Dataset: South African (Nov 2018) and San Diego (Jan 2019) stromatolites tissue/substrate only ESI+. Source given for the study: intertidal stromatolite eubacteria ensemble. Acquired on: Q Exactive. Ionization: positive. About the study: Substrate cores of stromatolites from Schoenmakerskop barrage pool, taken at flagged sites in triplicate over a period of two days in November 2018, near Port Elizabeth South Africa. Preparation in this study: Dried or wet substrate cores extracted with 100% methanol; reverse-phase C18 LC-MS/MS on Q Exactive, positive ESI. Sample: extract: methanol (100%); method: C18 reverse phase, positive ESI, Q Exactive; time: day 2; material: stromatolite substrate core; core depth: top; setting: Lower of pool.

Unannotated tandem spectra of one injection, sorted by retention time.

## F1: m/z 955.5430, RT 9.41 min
236.8876 4
295.1181 4
425.7437 4
513.1769 79
523.1551 38
531.1913 4
533.7361 4
551.1899 7
555.1885 100
567.1843 8
572.1896 72
573.2007 6
609.1985 13
627.2081 88
645.2198 78
677.2457 30
744.1299 4

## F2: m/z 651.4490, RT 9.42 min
95.0853 3
151.1104 4
215.9056 3
317.2088 12
369.1058 3
373.2346 6
487.5223 3
586.9686 4
632.7876 4
637.9496 3
651.4410 100

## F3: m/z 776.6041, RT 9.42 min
109.0100 3
119.0854 3
144.1016 7
160.0580 4
184.0735 4
236.1492 64
265.9372 3
331.2620 10
403.0408 4
428.3362 15
446.3488 32
548.3902 7
566.4042 12
776.6035 100

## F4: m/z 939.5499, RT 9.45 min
106.9692 4
154.8664 5
277.9629 4
424.9630 5
472.7093 4
497.1814 16
524.1728 5
552.2018 5
556.1944 100
569.2057 13
597.2018 7
629.2244 89
661.2538 10

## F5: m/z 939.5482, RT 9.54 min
497.1819 17
524.1653 3
556.1954 100
569.2034 8
587.2125 2
597.2036 2
629.2242 66
661.2540 3

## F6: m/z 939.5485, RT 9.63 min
497.1821 17
524.1685 4
556.1956 100
569.2046 7
587.2142 2
597.2050 3
629.2246 68
661.2522 4

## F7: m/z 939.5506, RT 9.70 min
497.1819 18
556.1956 100
569.2020 4
629.2245 55
661.2559 6

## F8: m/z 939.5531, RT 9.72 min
219.1746 3
497.1823 16
556.1960 100
569.2039 4
574.2094 2
629.2254 67
661.2508 6

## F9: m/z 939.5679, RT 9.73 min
219.1747 16
497.1825 17
524.1728 3
556.1962 100
569.2034 5
597.2001 2
600.1930 2
629.2247 74
661.2533 7

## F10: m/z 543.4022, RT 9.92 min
91.8699 6
118.9016 4
253.1513 4
269.7159 4
315.1928 45
350.6902 4
445.3293 15
543.4011 100

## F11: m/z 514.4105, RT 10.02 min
79.0545 2
81.0701 4
109.0649 46
137.0596 5
153.0544 9
155.0704 3
181.0495 100
199.0600 18
255.1226 20

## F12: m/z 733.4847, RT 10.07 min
175.9990 5
209.8360 4
216.7939 5
297.0968 5
359.9651 6
449.2157 8
465.7164 5
561.3397 21
621.3629 8
673.4641 18
733.4827 100

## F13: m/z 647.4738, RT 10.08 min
81.0702 1
93.9215 1
95.0853 1
313.2763 2
335.2195 21
335.2570 1
391.2454 4
423.2024 3
517.3188 1
533.3845 2
535.3240 11
647.4772 100

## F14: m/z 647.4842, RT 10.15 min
239.1225 17
335.2195 100
391.2464 30
453.9816 16
517.3185 23
535.3248 80

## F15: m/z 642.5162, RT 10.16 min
93.0696 5
95.0855 5
109.1014 5
135.0804 10
153.0543 10
161.0595 6
163.0755 31
181.0497 62
181.0852 10
191.0700 8
207.0654 19
209.0804 30
235.0605 17
253.0706 100
271.0809 9
313.2739 16
467.3750 7
507.4028 15

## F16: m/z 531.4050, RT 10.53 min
77.0058 5
85.1013 7
97.1012 4
105.0005 58
111.1171 3
115.0218 2
191.1042 100
209.1156 6
253.1045 20
310.7256 3
345.2101 3
378.3792 2
531.3993 12

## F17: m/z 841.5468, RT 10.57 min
441.1906 8
455.2078 8
470.2327 14
488.2370 6
711.5241 11
722.4753 3
739.5148 11
767.3815 5
767.5117 53
785.5207 100

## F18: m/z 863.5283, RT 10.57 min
218.2612 2
470.2317 6
481.2585 3
492.2159 3
503.2403 3
543.2575 10
695.5004 3
759.8513 2
767.5101 55
789.4923 69
807.5013 10
863.5283 100

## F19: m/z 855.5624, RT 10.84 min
75.8909 2
91.8646 3
230.0844 3
244.9902 3
248.7488 3
415.8473 3
441.1973 5
455.2087 4
470.2318 9
488.2418 8
725.5356 10
753.5256 5
763.5145 5
781.5298 45
799.5367 100

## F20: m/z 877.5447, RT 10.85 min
397.8581 3
470.2340 4
543.2600 7
648.1403 3
664.4658 3
682.9420 3
694.8568 3
781.5250 45
803.5063 61
821.5182 6
877.5438 100

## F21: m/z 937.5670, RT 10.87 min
282.1385 4
297.1596 6
298.1673 4
456.2148 2
501.2545 4
513.2509 2
529.2463 19
544.2313 3
557.2372 11
567.2227 2
585.2348 13
589.2636 9
599.2473 3
602.2382 2
617.2606 100
895.5625 12

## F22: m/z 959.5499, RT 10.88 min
101.8908 3
230.0332 4
502.2013 7
517.2202 5
523.2327 11
527.2057 6
530.1957 6
545.2155 100
563.2255 10
567.2233 10
577.2446 4
589.2114 4
599.2488 15
605.2315 18
649.2280 73
681.2510 36
845.1328 5
959.5484 36

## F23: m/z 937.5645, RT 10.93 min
108.9072 3
118.9341 4
282.1347 4
297.1610 5
529.2458 18
544.2302 12
557.2387 9
585.2370 9
589.2628 7
602.2393 5
617.2604 100
627.2380 4
779.7854 4
895.5559 15

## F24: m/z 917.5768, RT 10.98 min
224.7873 5
247.1455 7
451.2456 8
519.2384 16
536.2450 10
537.2524 8
551.2654 58
565.2457 8
579.2628 9
621.2724 31
639.2827 100
793.1157 8
917.5731 52

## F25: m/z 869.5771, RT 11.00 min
119.1172 5
441.1927 19
506.0943 6
580.9050 5
728.2562 5
739.5453 7
767.5491 12
795.5451 39
799.5436 10
813.5529 100

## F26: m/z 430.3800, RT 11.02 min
136.0882 5
137.0963 3
149.0957 3
164.0832 47
165.0910 100
177.0919 4
205.1223 13
430.3803 95

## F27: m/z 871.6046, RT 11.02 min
75.8939 4
77.0925 4
88.8959 4
175.2185 5
375.6978 5
460.5371 5
533.2550 13
592.2667 7
593.2734 18
709.5573 7
815.5598 13
871.6100 100

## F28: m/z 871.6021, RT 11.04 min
533.2540 15
592.2768 5
593.2765 31
650.8279 4
783.5289 6
801.5419 8
871.6104 100

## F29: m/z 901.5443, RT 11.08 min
86.0622 5
144.8560 6
473.7037 7
478.8489 7
491.2086 11
521.2192 15
565.2436 100
581.2404 12
624.2584 30
625.2669 96
715.2937 7
901.5460 36

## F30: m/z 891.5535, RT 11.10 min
224.7580 6
575.2272 7
781.5292 30
795.5422 18
803.5073 31
817.5249 17
891.5552 100
